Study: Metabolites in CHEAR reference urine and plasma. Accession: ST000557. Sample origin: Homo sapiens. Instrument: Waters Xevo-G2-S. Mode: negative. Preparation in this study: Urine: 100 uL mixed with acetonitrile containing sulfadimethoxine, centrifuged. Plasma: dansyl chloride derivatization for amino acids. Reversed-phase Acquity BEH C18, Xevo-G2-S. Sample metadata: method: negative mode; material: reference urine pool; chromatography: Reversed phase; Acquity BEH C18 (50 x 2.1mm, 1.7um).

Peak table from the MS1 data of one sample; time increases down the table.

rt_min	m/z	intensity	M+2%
3.51	130.998	6.8e3	-
3.51	176.844	6.2e3	-
3.51	426.852	5.2e3	-
3.51	125.024	5.1e3	-
3.51	166.014	5.1e3	-
3.51	324.993	5.0e3	-
3.51	122.025	4.4e3	-
3.51	79.957	4.3e3	-
3.51	318.986	4.3e3	-
3.51	316.985	4.0e3	-
3.51	565.010	3.6e3	-
3.51	439.013	3.3e3	-
3.51	339.004	3.3e3	-
3.52	233.042	3.1e4	-
3.52	245.043	1.6e4	-
3.52	355.053	1.4e4	-
3.52	671.869	1.4e4	-
3.52	734.707	8.9e3	-
3.52	352.848	8.6e3	-
3.52	288.993	6.5e3	-
3.52	149.009	6.3e3	-
3.52	423.011	4.2e3	-
3.52	97.960	4.1e3	-
3.52	485.002	3.9e3	-
3.52	462.093	3.8e3	-
3.54	592.770	1.4e4	-
3.54	173.987	7.7e3	-
3.54	690.747	5.4e3	-
3.54	338.891	5.0e3	-
3.54	712.716	5.0e3	-
3.54	190.987	4.6e3	-
3.54	528.913	3.9e3	-
3.54	535.014	3.6e3	-
3.54	188.985	3.3e3	-
3.56	211.001	3.2e4	-
3.56	217.976	1.1e4	-
3.56	570.794	8.4e3	-
3.56	450.832	6.6e3	-
3.56	272.995	6.0e3	-
3.56	187.941	6.0e3	-
